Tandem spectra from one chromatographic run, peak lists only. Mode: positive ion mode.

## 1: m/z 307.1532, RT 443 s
main peaks: m/z 307.1530 229.1223 247.1320 187.1117 289.1790 149.0961 289.1432 107.0854 201.1273 275.1280

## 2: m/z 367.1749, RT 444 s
main peaks: m/z 367.1735 289.1427 271.1327 317.1381 229.1222 335.1492 257.1167 275.1272 215.1064 159.1167

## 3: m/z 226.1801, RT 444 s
main peaks: m/z 226.1800 208.1694
other peaks: m/z 180.1744 138.0910 110.0964 198.1849 84.9598 83.0855 108.0887 162.0069

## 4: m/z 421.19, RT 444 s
main peaks: m/z 93.0699 403.1728 107.0856 109.0646 297.1480 343.1548 283.1321 121.1008 133.1010 119.0856

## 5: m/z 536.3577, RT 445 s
main peaks: m/z 536.3578 110.0964
other peaks: m/z 518.3470 448.3416 430.3319 500.3373 93.0698 109.0646 492.3664 81.0700

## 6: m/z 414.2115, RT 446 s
main peaks: m/z 365.1588 347.1483 379.1748 319.1535 259.1328 287.1273 305.1373 333.1691 181.1221 301.1428

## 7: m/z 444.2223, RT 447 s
main peaks: m/z 395.1729 377.1597 317.1375 409.1872 349.1634 331.1538 271.1327 345.1327 349.1321 335.1487

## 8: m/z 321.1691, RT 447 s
main peaks: m/z 321.1690 303.1586 243.1376 261.1480 275.1637 257.1535 187.1116 145.1010 215.1062 289.1437

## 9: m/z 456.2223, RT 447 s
main peaks: m/z 389.1593 421.1820 361.1643 407.1719 329.1381 343.1536 347.1483 379.1750 301.1434 315.1587

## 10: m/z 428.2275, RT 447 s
main peaks: m/z 393.1947 361.1644 315.1583 379.1754 333.1694 379.1368 333.1319 375.1800 343.1538 301.1423

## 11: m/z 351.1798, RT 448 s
main peaks: m/z 351.1788 333.1689 273.1481 287.1638 231.1015 171.1168 119.0856 241.1223 173.0960 245.1163

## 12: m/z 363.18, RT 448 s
main peaks: m/z 363.1796 345.1693 285.1481 299.1632 303.1585 257.1534 317.1742 331.1540 225.1277 243.1374

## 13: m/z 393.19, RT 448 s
main peaks: m/z 393.1900 315.1586 375.1798 255.1379 283.1324 297.1479 119.0855 343.1537 361.1661 171.1161

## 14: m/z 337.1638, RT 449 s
main peaks: m/z 337.1634 319.1532 259.1326 231.1377 277.1429 319.2263 217.1219 199.1114 245.1171 171.1168

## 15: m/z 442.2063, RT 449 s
main peaks: m/z 393.1516 347.1487 315.1222 375.1404 407.1603 375.1839 407.2074 287.1274 329.1708 357.1713

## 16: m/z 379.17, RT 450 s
main peaks: m/z 379.1735 301.1429 361.1614 241.1220 287.1272 157.1010 213.1269 171.1162 329.1378 269.1171

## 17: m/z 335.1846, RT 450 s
main peaks: m/z 335.1848 317.1746 271.1689 215.1071 173.0955 243.1379 229.1218 257.1156 257.1533 145.1008

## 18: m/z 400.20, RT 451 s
main peaks: m/z 351.1454 302.2466 305.1396 333.1343 365.1606 382.3109 273.1134 245.1169 333.1714 323.1506

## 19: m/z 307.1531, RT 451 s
main peaks: m/z 307.1522 247.1320 173.0959 275.1274 187.1116 229.1221 289.1430 289.1790 159.1166
other peaks: m/z 201.1271

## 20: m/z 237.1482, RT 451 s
main peaks: m/z 237.1483 123.0803
other peaks: m/z 125.0960 177.1272 219.1379 145.1011 205.1220 177.0910 113.0596 159.1169

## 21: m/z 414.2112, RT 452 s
main peaks: m/z 365.1595 379.1746 319.1534 347.1484 96.0807 301.1430 287.1274 259.1325 305.1377 333.1697

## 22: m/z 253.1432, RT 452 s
main peaks: m/z 121.1010 175.1115 193.1220 253.1425 147.1166 221.1169 133.1010 107.0854 119.0854 161.0959

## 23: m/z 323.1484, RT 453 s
main peaks: m/z 323.1468 245.1165 203.1062 231.1010 291.1218 217.1218 263.1267 305.1741 157.1008 185.0957

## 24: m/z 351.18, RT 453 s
main peaks: m/z 351.1793 333.1685 273.1480 255.1375 213.1268 93.0697 245.1536 287.1638 315.1580 157.1010

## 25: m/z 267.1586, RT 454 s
main peaks: m/z 235.1325 207.1376 267.1584 217.1221 193.1219 97.0647 189.1271
other peaks: m/z 207.1017 175.1114 161.0959

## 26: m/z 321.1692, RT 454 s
main peaks: m/z 321.1676 303.1584 261.1476 243.1376
other peaks: m/z 275.1632 257.1532 173.0960 285.1479 289.1424 201.0907

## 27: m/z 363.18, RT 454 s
main peaks: m/z 363.1794 345.1694 285.1479 299.1631 331.1538 243.1376 197.1322 303.1582 119.0851 317.1741

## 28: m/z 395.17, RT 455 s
main peaks: m/z 395.1663 215.1062 299.1633 257.1171 317.1377 229.1218 317.1750 285.1478 345.1692 173.0955

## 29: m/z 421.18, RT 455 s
main peaks: m/z 421.1832 93.0698
other peaks: m/z 325.1427 283.1319 81.0701 107.0853 343.1524 135.0806 119.0857 255.1384

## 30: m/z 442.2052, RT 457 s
main peaks: m/z 393.1498 375.1841 375.1389 315.1216 407.1607 347.1476 287.1270 301.1422 333.1324 315.1581

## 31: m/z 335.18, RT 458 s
main peaks: m/z 335.1845 317.1742 143.1177 257.1536 317.2140 303.1587 159.1169 229.1218 243.1376 257.1157

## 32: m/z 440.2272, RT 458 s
main peaks: m/z 391.1780 150.0910 345.1690 405.1899 373.1638 327.1586 423.2051 285.1480 313.1425 387.1772

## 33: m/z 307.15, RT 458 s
main peaks: m/z 307.1527 289.1790 229.1220 247.1319 187.1113 275.1273 173.0958 289.1427 159.1165 201.1272

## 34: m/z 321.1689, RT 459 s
main peaks: m/z 321.1683 303.1583 261.1482 275.1636 243.1373
other peaks: m/z 257.1528 201.1272 173.1322 215.1068 145.1010

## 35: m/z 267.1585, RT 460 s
main peaks: m/z 207.1376 267.1585 235.1325 217.1221 193.1220 97.0647
other peaks: m/z 249.1482 189.1271 151.1116 207.1023

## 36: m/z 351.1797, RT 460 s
main peaks: m/z 351.1795 273.1482 333.1685 301.1426 287.1635 231.1017 171.1163 315.1579 319.1536 245.1530

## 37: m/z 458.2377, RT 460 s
main peaks: m/z 458.2394 391.1780 409.1950 409.1386 313.1434 331.1548 359.1492 391.1367 303.1592 349.1289

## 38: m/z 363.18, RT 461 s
main peaks: m/z 363.1793 345.1691 299.1636 285.1480 317.1744 327.1583 225.1275 145.1008 271.1668 257.1528

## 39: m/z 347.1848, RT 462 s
main peaks: m/z 347.1845 329.1743 269.1535 315.1584 301.1792
other peaks: m/z 283.1685 255.1383 107.0854 241.1222 199.1112

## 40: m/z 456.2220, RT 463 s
main peaks: m/z 407.1706 389.1562 421.1846 361.1642 329.1372 269.1167 343.1544 315.1587 439.1972 347.1479

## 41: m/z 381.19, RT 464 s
main peaks: m/z 243.1379 381.1906 119.0853 271.1324 303.1583 285.1479 229.1216 95.0853 173.0961 331.1533

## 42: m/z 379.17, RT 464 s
main peaks: m/z 379.1734 301.1426 329.1372 361.1624 347.1484 241.1219 259.1324 319.1537 173.0957 213.1270

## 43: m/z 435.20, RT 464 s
main peaks: m/z 417.1880 107.0853 109.0647 145.1011 403.1777 311.1631 105.0699 95.0856 95.0490 93.0698

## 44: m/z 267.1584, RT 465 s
main peaks: m/z 165.0908 235.1325 207.1376 267.1585 217.1220 193.1220 189.1272 207.1014 175.1115 222.1851

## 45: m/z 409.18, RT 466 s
main peaks: m/z 409.1858 377.1581 299.1271 285.1479 359.1480 159.1168 271.1318 391.1699 257.1166 317.1376

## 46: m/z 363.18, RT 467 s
main peaks: m/z 363.1792 345.1692 285.1481 243.1374 257.1529 303.1582 317.1744 109.0645 157.1010 215.1071

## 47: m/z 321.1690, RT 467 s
main peaks: m/z 321.1680 303.1581 243.1374 261.1481 201.0907 289.1429 275.1634 229.1218
other peaks: m/z 201.1266 257.1528

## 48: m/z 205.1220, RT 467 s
main peaks: m/z 205.1220
other peaks: m/z 85.0284 163.1115 145.1010 119.0854 159.0802 121.1010 159.1165 107.0853 131.0852

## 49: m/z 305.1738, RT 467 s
main peaks: m/z 305.1736 287.1634 245.1529 245.1159 259.1682
other peaks: m/z 199.1115 185.0956 157.1011 171.1167 227.1426

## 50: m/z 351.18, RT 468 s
main peaks: m/z 351.1794 273.1483 333.1690 319.1538 231.1371 301.1429 213.1267 199.1109 107.0855 287.1635

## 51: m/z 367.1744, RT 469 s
main peaks: m/z 367.1727
other peaks: m/z 289.1429 229.1223 335.1479 275.1278 257.1168 187.1115 215.1065 243.1386 159.1167

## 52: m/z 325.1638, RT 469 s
main peaks: m/z 233.1169 265.1427 205.1220 325.1660 215.1064 247.1325 187.1115 293.1376 191.1060 173.0959

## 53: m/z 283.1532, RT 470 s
main peaks: m/z 209.0805 165.0909 223.1321 109.0647 191.1065 233.1169 149.0595 125.0959 205.1222 227.0908

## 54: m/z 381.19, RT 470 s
main peaks: m/z 381.1906 303.1585 331.1534 243.1375 173.0957 271.1323 187.1112 285.1485 114.0910 363.1762

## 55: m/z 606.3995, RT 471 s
main peaks: m/z 140.1068 606.3995
other peaks: m/z 588.3890 122.0963 546.3784 448.3047 528.3653

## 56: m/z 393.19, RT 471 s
main peaks: m/z 393.1905 315.1592 375.1803 255.1387 361.1658 283.1326 241.1223 269.1536 119.0852 343.1543

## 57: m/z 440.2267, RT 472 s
main peaks: m/z 440.2225 391.1761 405.1909 373.1638 345.1695 313.1420 327.1581 402.3013 387.1771 423.2055

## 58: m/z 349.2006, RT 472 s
main peaks: m/z 349.2006 331.1897 229.1220 271.1326 211.1120 331.1531 317.1389 289.1426 257.1537 243.1381

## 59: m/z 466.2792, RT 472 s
main peaks: m/z 448.2690 466.2800
other peaks: m/z 102.0548 84.0444 234.1488 142.0863 124.0755 399.1834 222.1491 119.0856

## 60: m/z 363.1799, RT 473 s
main peaks: m/z 363.1789 345.1690 285.1479 331.1537 317.1741 303.1582 313.1429
other peaks: m/z 299.1633 145.1009 173.0958

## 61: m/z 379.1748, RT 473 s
main peaks: m/z 379.1730 301.1425 241.1219 255.1380 347.1478 329.1370 157.1010 171.1164 119.0851 329.1747

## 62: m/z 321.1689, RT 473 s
main peaks: m/z 321.1674 303.1583
other peaks: m/z 243.1376 261.1481 201.1270 275.1634 173.0959 201.0909 289.1430 229.1216

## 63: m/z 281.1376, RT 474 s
main peaks: m/z 249.1115 231.1012 203.1062 189.0906 221.1163 99.0439 161.0959 151.0749 267.1222 281.1372

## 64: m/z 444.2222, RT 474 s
main peaks: m/z 395.1709 317.1378 377.1588 335.1483 349.1645 299.1267 409.1838 285.1115 303.1224 257.1169

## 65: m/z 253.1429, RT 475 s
main peaks: m/z 253.1423 211.1326 175.1116 193.1219 161.0959 221.1167 127.0388 193.0857 235.1325 133.1010

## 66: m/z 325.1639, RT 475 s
main peaks: m/z 233.1169 265.1426 205.1220 325.1645 215.1065 293.1372 187.1115
other peaks: m/z 247.1323 173.0960 137.0594

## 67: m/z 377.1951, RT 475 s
main peaks: m/z 377.1950 359.1847 299.1633 345.1695 327.1583 285.1478 107.0853 313.1790 171.1164 109.0648

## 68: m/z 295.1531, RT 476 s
main peaks: m/z 203.1065 263.1274 235.1319 217.1221 295.1525 175.1115 245.1170 189.0907 161.0958 235.0960

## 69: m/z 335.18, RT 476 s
main peaks: m/z 335.1843 317.1743 257.1534 215.1071 317.2122 187.1115 145.1010 257.1164 271.1686 107.0853

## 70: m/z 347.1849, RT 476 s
main peaks: m/z 347.1844 329.1742 269.1533 283.1685
other peaks: m/z 291.1216 107.0854 301.1788 311.1633 119.0852 315.1582

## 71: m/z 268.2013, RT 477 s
main peaks: m/z 186.1599 142.0973 83.0491
other peaks: m/z 268.2018

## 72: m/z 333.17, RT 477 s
main peaks: m/z 333.1682 315.1583 287.1637 255.1384
other peaks: m/z 315.1952 273.1487 269.1530 213.1269 157.1009 171.1169

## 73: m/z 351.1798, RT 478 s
main peaks: m/z 351.1793 235.1325 333.1688 273.1482 245.1531 231.1373 157.1010 231.1018 287.1636 171.1169

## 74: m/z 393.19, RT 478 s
main peaks: m/z 393.1887 361.1646 315.1589 255.1377 283.1320 375.1784 173.0961
other peaks: m/z 241.1221 185.0963 269.1532

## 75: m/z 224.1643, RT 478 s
main peaks: m/z 224.1643 206.1537
other peaks: m/z 164.1065 178.1221 152.1068 150.0906 163.0992 141.9586 136.0754 113.9637

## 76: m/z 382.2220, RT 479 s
main peaks: m/z 347.1850 365.1962 301.1786
other peaks: m/z 273.1841 319.1892 291.1944 217.1223 195.1377 283.1678 333.1694

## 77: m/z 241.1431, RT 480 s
main peaks: m/z 121.1010 135.1166 163.1115 205.1221 241.1422 181.1219 107.0854 223.1322 125.0960 177.1271

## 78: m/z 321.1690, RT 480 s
main peaks: m/z 321.1685 303.1584 243.1376 261.1479 289.1436 145.1010 173.0960 215.1068 229.1216 119.0854

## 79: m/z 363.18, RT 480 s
main peaks: m/z 363.1782 345.1688 285.1479 331.1538 225.1273 299.1630 243.1380 303.1587 257.1534 271.1325

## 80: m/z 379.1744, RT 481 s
main peaks: m/z 379.1732 301.1425 199.1112 329.1746 347.1482 241.1220 361.2012 255.1374 287.1277 145.1008

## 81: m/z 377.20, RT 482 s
main peaks: m/z 377.1945 81.0699 359.1852 299.1635 327.1581 345.1686 211.1117 317.1375 161.0954 313.1788

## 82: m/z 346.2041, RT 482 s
main peaks: m/z 176.0737 194.0843 346.2045 298.2005 158.0632 110.0599
other peaks: m/z 328.1935 128.0704 159.0473 135.1166

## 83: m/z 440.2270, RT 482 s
main peaks: m/z 391.1771 373.1635 345.1694 405.1881 313.1424 327.1588 423.2069 115.0755 331.1534 107.0853

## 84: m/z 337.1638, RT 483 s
main peaks: m/z 337.1629 259.1325 245.1168 305.1377 319.1901 277.1430 199.1115 171.1165 157.1009 217.1218

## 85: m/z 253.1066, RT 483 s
main peaks: m/z 179.0701 225.1118 193.0857 151.0752 193.1219 105.0698 175.1116 119.0854 221.1166 221.0808

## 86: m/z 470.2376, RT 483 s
main peaks: m/z 175.0714 403.1754 421.1923 174.0672 357.1690 297.1480 343.1537 329.1376 447.3461 315.1583

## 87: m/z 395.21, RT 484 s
main peaks: m/z 259.1687 299.1631 395.2061 215.1066 345.1694 187.1116 363.1399 229.1219 173.0962 203.1063

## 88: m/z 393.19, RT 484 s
main peaks: m/z 393.1889 315.1581 343.1534 361.1641 375.1774 297.1478 157.1006 109.0646 255.1377 203.1058

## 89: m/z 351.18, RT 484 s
main peaks: m/z 351.1799 273.1479 333.1686 319.1534 259.1324 301.1427 157.1009 107.0853 119.0854 213.1270

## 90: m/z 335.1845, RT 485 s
main peaks: m/z 335.1841 317.1741 303.1584 187.1116 171.1165 215.1065 173.0956 157.1008 257.1530 303.1216

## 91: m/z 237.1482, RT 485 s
main peaks: m/z 205.1221 177.1271
other peaks: m/z 121.0646 237.1479 163.1115 159.1167 177.0919 135.1165 149.0960 219.1375

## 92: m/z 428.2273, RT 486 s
main peaks: m/z 379.1768 361.1640 333.1685 301.1426 393.1915 273.1479 295.1524 315.1584 347.1482 319.1533

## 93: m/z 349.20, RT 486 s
main peaks: m/z 349.1998 331.1895 229.1217 243.1379 271.1324 317.1376 317.1746 187.1115 303.1582 331.1530

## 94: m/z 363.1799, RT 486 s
main peaks: m/z 363.1791 345.1687 285.1479 225.1268 303.1588 157.1008 331.1541 229.1217 271.1317 243.1374

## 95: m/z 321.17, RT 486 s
main peaks: m/z 321.1682 303.1584 243.1375 289.1431 229.1222 261.1481 201.1269 275.1636 187.1113 257.1531

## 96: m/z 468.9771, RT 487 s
main peaks: m/z 468.9772 174.0673
other peaks: m/z 169.0129 175.0751 186.0154 168.0050 326.9510 300.9710 146.0723 324.0623

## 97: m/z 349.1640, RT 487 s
main peaks: m/z 349.1624 331.1902 271.1325 229.1219 331.1530 289.1433 285.1840 243.1379 157.1010 313.1790

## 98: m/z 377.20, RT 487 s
main peaks: m/z 377.1945 359.1852 299.1632 345.1697 327.1585 317.1743 239.1424 257.1166 173.0959 157.1008

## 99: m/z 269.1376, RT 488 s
main peaks: m/z 195.1012 121.0646 209.1532
other peaks: m/z 177.0907 135.0803 251.1638 209.1169 159.0803 191.1062 149.0959

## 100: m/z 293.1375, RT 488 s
main peaks: m/z 261.1114 243.1011 215.1064 233.1166 293.1375 201.0905 141.0544 173.0958 187.1114 275.1273
